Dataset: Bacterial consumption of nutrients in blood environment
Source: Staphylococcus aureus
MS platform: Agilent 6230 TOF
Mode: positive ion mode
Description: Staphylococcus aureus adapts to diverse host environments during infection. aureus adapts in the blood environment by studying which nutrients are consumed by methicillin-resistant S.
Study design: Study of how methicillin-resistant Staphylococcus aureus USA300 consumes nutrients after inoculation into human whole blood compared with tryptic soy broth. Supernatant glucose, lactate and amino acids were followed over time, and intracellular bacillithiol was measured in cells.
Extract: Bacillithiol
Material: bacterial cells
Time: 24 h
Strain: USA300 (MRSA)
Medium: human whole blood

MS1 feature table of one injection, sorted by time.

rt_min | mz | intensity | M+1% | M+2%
20.98 | 281.129 | 1.3e4 | - | -
20.99 | 295.155 | 4.1e4 | - | -
20.99 | 241.094 | 3.7e4 | - | -
20.99 | 192.066 | 1.4e4 | - | -
20.99 | 158.011 | 9.2e3 | - | -
21.01 | 159.013 | 2.1e4 | - | -
21.01 | 322.184 | 1.6e4 | - | -
21.01 | 291.107 | 1.1e4 | - | -
21.03 | 266.112 | 8.1e3 | - | -
21.04 | 316.977 | 8.7e3 | - | -
21.06 | 241.099 | 3.5e4 | - | -
21.06 | 189.062 | 8.9e3 | - | -
21.08 | 153.075 | 9.1e3 | - | -
21.09 | 234.116 | 1.2e4 | - | -
21.09 | 315.029 | 1.2e4 | - | -
21.11 | 185.597 | 1.2e4 | - | -
21.11 | 151.127 | 1.0e4 | - | -
21.13 | 296.157 | 1.0e4 | - | -
21.14 | 246.122 | 1.5e4 | - | -
21.14 | 270.117 | 1.4e4 | - | -
21.14 | 281.133 | 1.3e4 | - | -
21.16 | 188.060 | 1.9e4 | - | -
21.16 | 309.143 | 1.6e4 | - | -
21.16 | 262.098 | 1.4e4 | - | -
21.18 | 263.095 | 1.9e4 | - | -
21.18 | 206.150 | 1.7e4 | - | -
21.18 | 305.119 | 1.3e4 | - | -
21.18 | 302.130 | 8.7e3 | - | -
21.19 | 236.118 | 1.2e4 | - | -
21.19 | 273.085 | 1.1e4 | - | -
21.19 | 302.969 | 1.1e4 | - | -
21.19 | 270.121 | 9.4e3 | - | -
21.23 | 279.122 | 1.4e4 | - | -
21.23 | 104.105 | 1.4e4 | - | -
21.23 | 224.105 | 9.3e3 | - | -
21.26 | 182.097 | 2.1e4 | - | -
21.26 | 254.116 | 1.1e4 | - | -
21.26 | 219.056 | 9.8e3 | - | -
21.26 | 179.544 | 8.6e3 | - | -
21.26 | 145.008 | 7.9e3 | - | -
21.29 | 234.113 | 1.6e4 | - | -
21.29 | 297.151 | 1.4e4 | - | -
21.29 | 199.082 | 1.1e4 | - | -
21.29 | 113.047 | 1.1e4 | - | -
21.31 | 307.120 | 1.7e4 | - | -
21.31 | 235.110 | 1.6e4 | - | -
21.31 | 291.104 | 1.1e4 | - | -
21.31 | 273.079 | 1.0e4 | - | -
21.31 | 329.160 | 8.8e3 | - | -
21.34 | 327.132 | 1.4e4 | - | -
21.38 | 132.082 | 2.6e4 | - | -
21.38 | 192.068 | 1.4e4 | - | -
21.38 | 216.089 | 9.5e3 | - | -
21.39 | 170.074 | 1.5e4 | - | -
21.39 | 240.125 | 1.1e4 | - | -
21.39 | 252.989 | 9.2e3 | - | -
21.41 | 310.203 | 1.7e4 | - | -
21.41 | 279.127 | 1.4e4 | - | -
21.41 | 280.172 | 1.3e4 | - | -
21.41 | 199.084 | 1.2e4 | - | -
21.41 | 199.127 | 9.6e3 | - | -
21.41 | 175.043 | 9.1e3 | - | -
21.43 | 248.088 | 1.4e4 | - | -
21.43 | 158.008 | 9.4e3 | - | -
21.44 | 172.091 | 1.0e4 | - | -
21.46 | 132.080 | 2.9e4 | - | -
21.46 | 268.126 | 1.1e4 | - | -
21.48 | 254.118 | 1.0e4 | - | -
21.49 | 192.066 | 1.3e4 | - | -
21.49 | 236.106 | 1.0e4 | - | -
21.49 | 104.059 | 9.6e3 | - | -
21.51 | 195.097 | 4.0e4 | - | -
21.51 | 171.089 | 2.1e4 | - | -
21.51 | 233.080 | 1.8e4 | - | -
21.51 | 273.082 | 1.1e4 | - | -
21.53 | 216.083 | 9.6e3 | - | -
21.54 | 228.099 | 3.1e4 | - | -
21.54 | 215.116 | 2.7e4 | - | -
21.54 | 327.136 | 1.6e4 | - | -
21.54 | 92.067 | 1.6e4 | - | -
21.54 | 281.130 | 1.4e4 | - | -
21.56 | 235.108 | 1.6e4 | - | -
21.56 | 185.599 | 1.3e4 | - | -
21.59 | 182.099 | 2.2e4 | - | -
21.59 | 295.207 | 2.0e4 | - | -
21.59 | 321.027 | 8.4e3 | - | -
21.63 | 200.027 | 1.6e4 | - | -
21.63 | 327.130 | 1.4e4 | - | -
21.63 | 248.088 | 1.3e4 | - | -
21.64 | 262.098 | 1.4e4 | - | -
21.64 | 276.994 | 8.6e3 | - | -
21.66 | 277.130 | 1.3e4 | - | -
21.66 | 302.968 | 1.0e4 | - | -
21.66 | 212.105 | 1.0e4 | - | -
21.68 | 296.158 | 1.0e4 | - | -
21.68 | 319.140 | 9.5e3 | - | -
21.69 | 246.067 | 2.3e4 | - | -
21.69 | 240.123 | 9.5e3 | - | -
21.69 | 302.130 | 8.2e3 | - | -
21.73 | 56.975 | 1.6e4 | - | -
21.73 | 279.124 | 1.6e4 | - | -
21.73 | 121.553 | 8.1e3 | - | -
21.74 | 285.113 | 1.7e4 | - | -
21.74 | 278.214 | 1.6e4 | - | -
21.74 | 270.119 | 1.1e4 | - | -
21.74 | 254.115 | 1.0e4 | - | -
21.76 | 188.058 | 1.8e4 | - | -
21.76 | 172.087 | 1.1e4 | - | -
21.76 | 276.089 | 1.0e4 | - | -
21.78 | 328.970 | 9.4e3 | - | -
21.79 | 265.108 | 2.9e4 | - | -
21.79 | 276.991 | 9.0e3 | - | -
21.79 | 316.977 | 8.8e3 | - | -
21.81 | 337.054 | 1.3e4 | - | -
21.81 | 142.070 | 1.1e4 | - | -
21.81 | 219.056 | 9.7e3 | - | -
21.81 | 362.982 | 7.9e3 | - | -
21.83 | 182.098 | 2.1e4 | - | -
21.83 | 281.133 | 1.5e4 | - | -
21.83 | 276.095 | 9.6e3 | - | -
21.86 | 273.086 | 1.1e4 | - | -
21.89 | 236.111 | 1.0e4 | - | -
21.89 | 104.059 | 8.8e3 | - | -
21.91 | 291.105 | 1.1e4 | - | -
21.93 | 268.124 | 8.9e3 | - | -
21.94 | 199.085 | 1.2e4 | - | -
21.96 | 171.086 | 1.9e4 | - | -
21.96 | 337.051 | 1.2e4 | - | -
21.98 | 270.120 | 1.1e4 | - | -
21.98 | 172.091 | 9.9e3 | - | -
21.99 | 112.553 | 1.7e4 | - | -
21.99 | 192.070 | 1.5e4 | - | -
21.99 | 189.064 | 9.2e3 | - | -
22.01 | 305.118 | 1.2e4 | - | -
22.01 | 254.118 | 9.1e3 | - | -
22.03 | 262.099 | 1.4e4 | - | -
22.03 | 113.046 | 1.1e4 | - | -
22.04 | 299.107 | 8.0e3 | - | -
22.06 | 323.160 | 1.0e4 | - | -
22.06 | 268.126 | 1.0e4 | - | -
22.08 | 322.184 | 1.5e4 | - | -
22.08 | 224.104 | 8.3e3 | - | -
22.09 | 171.088 | 2.0e4 | - | -
22.09 | 273.088 | 1.0e4 | - | -
22.11 | 280.168 | 1.2e4 | - | -
22.11 | 277.124 | 1.2e4 | - | -
22.13 | 159.010 | 2.1e4 | - | -
22.14 | 295.157 | 4.2e4 | - | -
22.14 | 285.116 | 1.7e4 | - | -
22.14 | 279.127 | 1.6e4 | - | -
22.14 | 281.133 | 1.4e4 | - | -
22.14 | 316.988 | 8.7e3 | - | -
22.16 | 322.189 | 1.7e4 | - | -
22.18 | 212.101 | 9.5e3 | - | -
22.18 | 276.093 | 9.3e3 | - | -
22.18 | 266.107 | 8.4e3 | - | -
22.19 | 241.097 | 3.6e4 | - | -
22.19 | 246.067 | 2.3e4 | - | -
22.19 | 246.123 | 1.6e4 | - | -
22.19 | 154.073 | 8.0e3 | - | -
22.23 | 132.080 | 3.1e4 | - | -
22.24 | 278.201 | 1.8e4 | - | -
22.24 | 266.114 | 8.5e3 | - | -
22.31 | 113.047 | 1.1e4 | - | -
22.32 | 236.110 | 1.2e4 | - | -
22.32 | 337.056 | 1.1e4 | - | -
22.32 | 216.093 | 1.1e4 | - | -
22.32 | 273.081 | 1.0e4 | - | -
22.32 | 254.119 | 1.0e4 | - | -
22.32 | 224.108 | 8.0e3 | - | -
22.34 | 281.136 | 1.4e4 | - | -
22.36 | 285.116 | 1.7e4 | - | -
22.36 | 200.030 | 1.6e4 | - | -
22.37 | 277.128 | 1.2e4 | - | -
22.37 | 104.059 | 1.0e4 | - | -
22.39 | 288.110 | 1.1e4 | - | -
22.39 | 212.104 | 9.1e3 | - | -
22.39 | 189.066 | 8.5e3 | - | -
22.42 | 307.121 | 1.6e4 | - | -
22.42 | 323.155 | 1.2e4 | - | -
22.42 | 337.048 | 1.1e4 | - | -
22.44 | 171.089 | 2.2e4 | - | -
22.44 | 325.157 | 1.1e4 | - | -
22.44 | 316.990 | 8.5e3 | - | -
22.44 | 224.106 | 8.4e3 | - | -
22.46 | 266.109 | 9.0e3 | - | -
22.47 | 297.152 | 1.4e4 | - | -
22.47 | 142.072 | 1.2e4 | - | -
22.47 | 315.026 | 1.1e4 | - | -
22.47 | 254.115 | 9.7e3 | - | -
22.49 | 195.081 | 4.7e4 | - | -
22.49 | 248.092 | 1.4e4 | - | -
22.49 | 297.150 | 1.3e4 | - | -
22.49 | 252.989 | 9.4e3 | - | -
22.49 | 319.139 | 9.0e3 | - | -
22.49 | 264.111 | 7.8e3 | - | -
22.51 | 189.062 | 8.7e3 | - | -
22.52 | 232.103 | 1.6e4 | - | -
22.52 | 288.112 | 1.2e4 | - | -
22.52 | 212.106 | 1.0e4 | - | -
